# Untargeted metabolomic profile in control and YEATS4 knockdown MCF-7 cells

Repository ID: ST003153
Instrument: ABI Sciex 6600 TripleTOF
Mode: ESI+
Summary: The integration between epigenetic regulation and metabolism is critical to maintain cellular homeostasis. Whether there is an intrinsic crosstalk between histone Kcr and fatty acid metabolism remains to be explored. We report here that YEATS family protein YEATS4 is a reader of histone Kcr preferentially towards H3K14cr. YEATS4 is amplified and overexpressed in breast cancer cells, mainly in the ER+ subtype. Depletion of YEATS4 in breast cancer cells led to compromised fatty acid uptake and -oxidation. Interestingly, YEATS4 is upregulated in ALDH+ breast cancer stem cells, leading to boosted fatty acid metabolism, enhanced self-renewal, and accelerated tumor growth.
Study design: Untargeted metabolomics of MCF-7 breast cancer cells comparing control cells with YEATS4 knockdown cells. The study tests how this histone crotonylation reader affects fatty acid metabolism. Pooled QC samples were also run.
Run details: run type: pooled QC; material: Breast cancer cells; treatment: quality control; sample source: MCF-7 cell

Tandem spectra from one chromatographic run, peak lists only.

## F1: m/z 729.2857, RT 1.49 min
# m/z	relative abundance (%)
86.1002	3
184.0795	100
185.0838	14
588.5215	4
670.4801	3

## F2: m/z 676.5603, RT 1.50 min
# m/z	relative abundance (%)
184.0795	100
535.4927	5

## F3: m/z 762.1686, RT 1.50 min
# m/z	relative abundance (%)
86.0989	2
184.0795	100
185.0819	19
186.0832	7
621.5137	4

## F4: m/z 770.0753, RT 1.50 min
# m/z	relative abundance (%)
86.0976	3
125.0050	2
184.0795	100
185.0838	5
186.0813	2
621.5208	3
628.5548	4
629.5699	6
711.4704	14
761.6262	14
762.6194	58

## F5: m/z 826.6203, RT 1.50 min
# m/z	relative abundance (%)
184.0814	100
185.0762	10
207.7708	10
215.8186	10
415.7225	19
604.8205	19
629.5523	19
651.5544	19
711.4741	29
746.5714	19
767.5212	19
770.6158	94
794.5104	19
808.6473	29

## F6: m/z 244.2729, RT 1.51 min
# m/z	relative abundance (%)
41.0415	25
42.0679	13
43.0553	86
44.0514	25
49.0078	13
57.0723	78
62.0640	38
71.0879	100
130.0691	51
224.1494	25
225.8970	25
226.2859	25
226.9798	25
244.2717	25

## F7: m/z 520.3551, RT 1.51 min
# m/z	relative abundance (%)
43.0498	8
44.0104	8
45.0353	16
51.9956	8
55.0583	8
87.0455	25
89.0606	82
131.0760	16
133.0917	100
175.1057	16
177.1218	48
221.1465	25
264.2846	25
503.3321	16

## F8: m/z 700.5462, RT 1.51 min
# m/z	relative abundance (%)
86.0949	10
146.9858	15
148.0031	5
184.0812	100
186.0830	10
264.2800	33
495.4649	10
502.5221	26
517.4445	34
520.5213	26
559.4990	26
621.1802	10
641.4376	70
682.5896	31

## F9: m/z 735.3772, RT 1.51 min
# m/z	relative abundance (%)
86.0975	3
184.0793	100
185.0817	30
186.0868	17

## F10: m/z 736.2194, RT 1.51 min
# m/z	relative abundance (%)
86.0988	3
125.0033	2
184.0793	100
185.0817	24
186.0849	21
187.0831	5
311.2713	8
595.5033	63

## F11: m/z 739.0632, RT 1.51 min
# m/z	relative abundance (%)
81.0692	4
131.0888	2
184.0850	9
185.0798	6
186.0849	4
311.2738	7
312.2763	4
313.2779	3
330.2907	3
595.4896	21
597.5113	51
598.5114	100
735.5905	6
736.6047	17

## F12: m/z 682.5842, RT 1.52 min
# m/z	relative abundance (%)
99.0852	14
118.8400	14
159.0589	8
184.0812	90
185.0874	37
186.0887	37
187.0831	14
264.2800	100
293.6846	14
443.3924	14
502.5221	37
520.5213	14
541.4534	22
682.5823	88

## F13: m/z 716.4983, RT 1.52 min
# m/z	relative abundance (%)
184.0793	17
575.5253	100

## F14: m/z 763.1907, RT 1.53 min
# m/z	relative abundance (%)
86.1014	4
184.0793	100
185.0836	30
186.0830	21
187.0831	3
575.5287	53
621.5025	3
622.5189	9
716.5543	5
731.5633	3

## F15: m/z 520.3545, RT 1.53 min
# m/z	relative abundance (%)
40.0198	8
45.0345	16
87.0470	8
89.0607	83
117.0941	8
133.0903	100
177.1221	20
181.9180	8
221.1490	8
264.2760	20
265.1792	8
358.0820	8
395.9289	8
503.3330	20

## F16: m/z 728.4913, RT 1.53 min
# m/z	relative abundance (%)
86.0977	2
184.0796	100
545.4777	3
587.5302	4
669.4766	5

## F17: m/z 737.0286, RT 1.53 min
# m/z	relative abundance (%)
86.0990	6
95.0906	3
127.0070	4
184.0796	100
185.0801	27
186.0852	32
187.0912	8
311.2719	9
545.4810	6
587.5200	4
595.5010	30
596.4995	67
669.4620	6
728.5648	54

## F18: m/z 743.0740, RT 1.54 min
# m/z	relative abundance (%)
184.0796	83
185.0858	9
265.2616	5
307.2927	5
595.4976	5
596.5131	6
600.5290	8
601.5350	74
602.5523	100
683.4834	5
684.4427	8
695.4839	5
732.5837	8
736.6061	6

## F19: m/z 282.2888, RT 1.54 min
# m/z	relative abundance (%)
50.9712	50
56.0504	50
57.0735	50
67.0588	50
69.0716	100
71.0845	50
77.0843	50
77.9715	50
79.0399	50
80.0024	50
81.0719	100
95.0879	100
107.0917	100
124.0875	100

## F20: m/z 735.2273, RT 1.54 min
# m/z	relative abundance (%)
86.1003	3
125.0035	2
184.0815	100
185.0820	27
186.0833	16

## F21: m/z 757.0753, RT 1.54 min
# m/z	relative abundance (%)
86.0990	2
184.0796	100
185.0801	7
735.5995	5

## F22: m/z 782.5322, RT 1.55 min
# m/z	relative abundance (%)
86.0990	3
184.0796	100
185.0801	2
723.5132	6
756.5853	3
757.5984	7

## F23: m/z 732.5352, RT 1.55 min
# m/z	relative abundance (%)
184.0889	100

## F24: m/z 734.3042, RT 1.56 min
# m/z	relative abundance (%)
184.0794	100
185.0818	15
186.0831	5
732.5828	15

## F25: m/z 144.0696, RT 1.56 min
# m/z	relative abundance (%)
41.0397	25
43.0203	6
44.0142	6
56.0524	23
59.0491	11
70.0667	6
82.0682	6
84.0457	100
95.0165	6
99.0461	6
113.0313	6
115.0589	6
117.0741	6
129.0613	8

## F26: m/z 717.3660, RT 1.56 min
# m/z	relative abundance (%)
184.0794	18
185.0799	3
575.5290	8
576.5308	100

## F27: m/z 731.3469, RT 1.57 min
# m/z	relative abundance (%)
184.0794	100
185.0818	8

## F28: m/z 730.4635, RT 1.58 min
# m/z	relative abundance (%)
184.0815	100

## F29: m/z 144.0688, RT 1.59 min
# m/z	relative abundance (%)
41.0398	13
43.0176	4
44.0142	8
48.0124	4
56.0525	17
67.0853	8
70.0668	8
84.0458	100
88.9613	8
95.0180	8
102.0933	8
115.0591	13
117.0759	8
117.8405	8

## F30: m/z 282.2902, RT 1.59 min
# m/z	relative abundance (%)
67.0554	50
69.0704	75
73.0290	50
85.1017	50
91.0600	25
93.0732	25
95.0879	25
96.0827	25
97.1048	25
121.1139	50
134.1023	75
136.0690	75
252.2815	50
264.2898	100

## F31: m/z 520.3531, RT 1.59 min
# m/z	relative abundance (%)
45.0354	15
87.0457	15
89.0608	98
133.0871	100
157.0311	3
175.1061	9
177.1185	54
221.1512	9
459.3036	6
463.4937	6
470.4818	6
486.8511	6
503.3237	16
520.3493	6

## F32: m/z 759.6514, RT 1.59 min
# m/z	relative abundance (%)
184.0797	100
185.0821	9

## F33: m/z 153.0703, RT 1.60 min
# m/z	relative abundance (%)
44.0152	5
53.0407	2
65.0407	10
80.0514	43
92.0510	4
107.0627	100
108.0450	4
135.0610	13

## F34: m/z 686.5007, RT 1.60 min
# m/z	relative abundance (%)
80.0514	7
107.0612	10
109.9569	7
177.1185	7
184.0740	16
221.0905	7
295.1248	7
311.2794	7
355.0859	7
356.0824	7
357.0749	7
429.1104	7
431.1069	13
545.4713	100

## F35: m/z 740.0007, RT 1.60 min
# m/z	relative abundance (%)
44.0506	4
86.0990	2
146.9896	4
184.0778	5
311.2546	2
313.2836	6
535.5095	2
545.4680	4
557.4843	6
597.5229	3
598.5196	21
599.5240	100
681.4717	19
697.4944	3

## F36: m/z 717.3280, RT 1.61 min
# m/z	relative abundance (%)
184.0776	21
185.0819	3
575.5260	9
576.5312	100

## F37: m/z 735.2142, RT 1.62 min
# m/z	relative abundance (%)
86.0976	3
184.0795	100
185.0838	24
186.0832	13

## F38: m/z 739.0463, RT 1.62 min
# m/z	relative abundance (%)
86.0989	4
164.0193	3
184.0795	59
185.0819	14
186.0890	6
187.0853	3
311.2742	12
312.2742	5
313.2833	6
330.2860	3
597.5120	49
598.5121	83
734.5893	22
735.5876	100

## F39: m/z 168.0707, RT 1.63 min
# m/z	relative abundance (%)
53.0396	9
65.0418	8
67.0565	34
68.0510	3
77.0386	12
78.0335	3
79.0573	8
93.0582	4
94.0682	100
95.0535	3
106.0674	16
122.0669	50
148.0443	3
150.0603	77

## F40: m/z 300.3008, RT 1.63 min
# m/z	relative abundance (%)
55.0563	36
56.0514	87
57.0703	31
67.0553	48
69.0716	52
71.0880	29
79.0586	19
81.0718	25
83.0848	32
97.1088	25
136.0656	78
252.2791	68
264.2804	71
282.2903	100

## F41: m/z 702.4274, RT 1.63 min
# m/z	relative abundance (%)
184.0795	100
561.5094	10

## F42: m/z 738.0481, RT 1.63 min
# m/z	relative abundance (%)
44.0487	2
184.0814	53
185.0781	4
186.0851	3
187.0833	2
311.2667	7
313.2883	4
434.2871	2
561.5161	14
596.5059	5
597.5154	100
695.4909	5
702.5246	36
738.0558	4

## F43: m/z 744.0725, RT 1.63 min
# m/z	relative abundance (%)
86.0976	2
184.0795	100
603.5596	9

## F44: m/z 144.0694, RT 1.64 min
# m/z	relative abundance (%)
41.0388	10
42.0361	2
43.0545	2
44.0133	6
56.0493	22
57.0756	2
58.0683	4
59.0545	4
68.0499	4
70.0056	4
71.0489	4
84.0470	100
115.0575	4
128.0544	4

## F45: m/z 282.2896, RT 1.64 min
# m/z	relative abundance (%)
55.0553	63
56.0503	47
59.0524	47
67.0530	31
67.9328	31
69.0353	47
81.0718	63
83.0912	31
87.0483	31
95.0864	31
109.1052	47
136.0639	100
252.2880	47
282.2926	63

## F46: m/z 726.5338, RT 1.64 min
# m/z	relative abundance (%)
86.0976	4
146.9860	5
184.0814	5
521.4747	3
543.4606	7
547.4946	15
585.5115	1
667.4632	23
726.5325	100

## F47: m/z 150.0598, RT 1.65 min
# m/z	relative abundance (%)
40.0287	25
41.0397	50
53.0427	25
65.0395	75
66.0453	25
67.0588	75
77.0398	75
79.0561	50
82.0479	25
93.0663	25
94.0682	100
105.0451	25
109.0156	50
122.0793	50

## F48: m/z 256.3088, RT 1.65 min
# m/z	relative abundance (%)
45.0354	6
58.0737	12
60.0828	18
67.0600	12
71.0845	6
89.0633	12
129.1493	6
148.1469	6
150.1275	6
152.0519	5
154.0356	5
175.0018	6
198.0424	6
256.3086	100

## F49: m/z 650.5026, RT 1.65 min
# m/z	relative abundance (%)
71.0738	2
184.0776	100
256.3130	2
399.3983	2
509.4935	4
650.4968	21

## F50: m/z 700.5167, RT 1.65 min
# m/z	relative abundance (%)
86.0976	7
146.9843	7
181.0811	1
184.0833	43
184.7819	1
185.1183	1
202.0076	1
495.4656	6
517.4421	14
559.4932	7
641.4421	45
650.5003	3
698.3849	2
700.5184	100

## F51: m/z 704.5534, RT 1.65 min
# m/z	relative abundance (%)
184.0814	100
704.5526	71

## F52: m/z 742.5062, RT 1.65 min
# m/z	relative abundance (%)
184.0814	84
601.5416	5
704.5563	100

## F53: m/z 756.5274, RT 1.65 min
# m/z	relative abundance (%)
184.0795	100

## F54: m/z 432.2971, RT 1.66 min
# m/z	relative abundance (%)
45.0345	19
73.0650	7
89.0620	99
91.0827	5
91.9701	5
133.0902	100
177.1183	16
221.1426	5
239.1658	5
243.7452	5
243.9558	5
245.2152	5
283.1907	7
371.2368	7

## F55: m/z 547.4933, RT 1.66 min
# m/z	relative abundance (%)
67.0554	7
69.0727	9
81.0756	7
83.0848	7
93.0691	7
95.0878	9
97.1019	14
121.1046	17
123.1250	7
135.1213	9
149.1356	9
219.2137	12
237.2311	36
547.4946	100

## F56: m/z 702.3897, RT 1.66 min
# m/z	relative abundance (%)
184.0795	100
561.5095	7

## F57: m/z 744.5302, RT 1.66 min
# m/z	relative abundance (%)
184.0814	100
603.5598	11

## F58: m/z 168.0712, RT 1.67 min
# m/z	relative abundance (%)
41.0397	3
53.0385	7
65.0395	10
67.0553	43
77.0398	7
78.0347	2
79.0561	5
93.0582	5
94.0682	100
106.0688	21
122.0653	53
150.0585	93

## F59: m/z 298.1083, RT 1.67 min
# m/z	relative abundance (%)
61.0123	4
75.0276	3
136.0655	100

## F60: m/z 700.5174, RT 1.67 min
# m/z	relative abundance (%)
86.0976	3
146.9860	5
184.0794	33
495.4496	3
517.4482	9
547.4976	100
559.4929	4
641.4381	17
688.5329	2
700.5179	60

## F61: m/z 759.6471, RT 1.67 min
# m/z	relative abundance (%)
184.0794	100
185.0818	11

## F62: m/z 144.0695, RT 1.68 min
# m/z	relative abundance (%)
41.0406	12
43.0130	8
44.0160	4
50.9401	4
53.0406	4
56.0503	29
59.0502	4
60.9914	4
62.0131	4
66.0361	4
70.0655	8
84.0470	100
103.0582	8
129.0582	8

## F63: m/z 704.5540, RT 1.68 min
# m/z	relative abundance (%)
86.0989	2
184.0890	100
704.5558	87

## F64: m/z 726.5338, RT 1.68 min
# m/z	relative abundance (%)
86.1002	2
184.0794	59
543.4636	4
667.4629	11
704.5521	100
726.5360	53

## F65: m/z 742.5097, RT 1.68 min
# m/z	relative abundance (%)
86.0989	3
162.9608	6
184.0794	34
543.4636	5
600.5283	3
601.5378	100
667.4593	12
683.4386	27
726.5284	54
742.5101	60

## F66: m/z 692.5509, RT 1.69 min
# m/z	relative abundance (%)
184.0814	100
692.5548	45

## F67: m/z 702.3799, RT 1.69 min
# m/z	relative abundance (%)
184.0795	100
561.5126	5
692.5548	5

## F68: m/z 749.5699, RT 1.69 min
# m/z	relative abundance (%)
184.0776	100
185.0838	15
186.0851	7
561.5193	3
702.5505	25
731.5717	4

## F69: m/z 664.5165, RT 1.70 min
# m/z	relative abundance (%)
184.0795	100
523.4855	11
664.5217	23

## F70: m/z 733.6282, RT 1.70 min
# m/z	relative abundance (%)
184.0814	100
185.0819	8

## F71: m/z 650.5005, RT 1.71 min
# m/z	relative abundance (%)
184.0794	100
509.4835	3
650.5033	21

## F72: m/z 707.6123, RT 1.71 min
# m/z	relative abundance (%)
184.0813	100
185.0837	12

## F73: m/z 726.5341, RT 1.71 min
# m/z	relative abundance (%)
86.0989	3
146.9876	3
184.0813	19
185.0798	2
521.4871	2
543.4634	7
667.4590	20
707.5692	45
726.5358	100

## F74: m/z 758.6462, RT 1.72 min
# m/z	relative abundance (%)
184.0794	100

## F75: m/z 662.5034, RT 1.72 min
# m/z	relative abundance (%)
184.0775	8
521.4807	100

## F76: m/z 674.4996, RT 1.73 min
# m/z	relative abundance (%)
80.9744	2
86.0989	2
124.9955	2
160.0158	2
184.0775	100
222.2116	2
232.8656	2
275.9274	2
276.0861	2
283.2377	2
305.8626	2
521.4839	33
533.4714	52
674.5068	37

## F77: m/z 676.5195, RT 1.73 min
# m/z	relative abundance (%)
184.0793	100
535.4921	4
676.5191	32

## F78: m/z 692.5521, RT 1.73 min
# m/z	relative abundance (%)
184.0812	100
692.5541	49

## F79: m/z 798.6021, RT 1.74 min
# m/z	relative abundance (%)
184.0812	90
692.5541	100
780.5993	7
798.6108	13

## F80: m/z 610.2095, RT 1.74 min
# m/z	relative abundance (%)
73.0469	5
147.0676	7
221.0901	24
239.1024	3
267.0173	6
281.0611	19
295.1146	3
355.0851	100
371.1199	5
401.0030	5
415.0489	16
489.0852	6
577.1549	4
610.2097	12

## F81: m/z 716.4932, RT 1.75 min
# m/z	relative abundance (%)
184.0793	16
575.5287	100

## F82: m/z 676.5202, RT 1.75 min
# m/z	relative abundance (%)
184.0811	100
676.5224	31

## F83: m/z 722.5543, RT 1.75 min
# m/z	relative abundance (%)
184.0792	100
185.0835	17
186.0848	9
676.5261	17

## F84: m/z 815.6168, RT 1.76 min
# m/z	relative abundance (%)
176.0199	5
184.0773	100
185.0835	16
202.2290	3
203.0613	3
209.9599	3
575.5284	5
653.6572	5
674.5573	5
704.5736	8
722.5819	27
733.2440	5
756.5333	8
797.5662	8

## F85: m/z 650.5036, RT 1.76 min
# m/z	relative abundance (%)
86.0962	3
98.9873	3
184.0792	100
467.4431	3
509.4767	4
650.5027	24

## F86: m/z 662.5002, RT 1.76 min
# m/z	relative abundance (%)
184.0773	11
521.4738	100
650.5027	3

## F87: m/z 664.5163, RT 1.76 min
# m/z	relative abundance (%)
184.0773	100
521.4769	29
523.4814	16
664.5243	28

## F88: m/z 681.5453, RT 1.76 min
# m/z	relative abundance (%)
86.0988	6
125.0000	2
184.0811	100
185.0835	32
186.0848	34
187.0849	9
523.4911	2
664.5243	7
681.5432	56

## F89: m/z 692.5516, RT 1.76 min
# m/z	relative abundance (%)
184.0811	100
692.5537	43

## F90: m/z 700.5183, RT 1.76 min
# m/z	relative abundance (%)
86.0949	2
146.9841	4
184.0811	68
517.4475	6
641.4337	14
692.5500	100
700.5208	47

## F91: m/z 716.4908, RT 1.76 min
# m/z	relative abundance (%)
184.0792	18
575.5284	100
641.4408	3
657.4137	2
700.5208	4
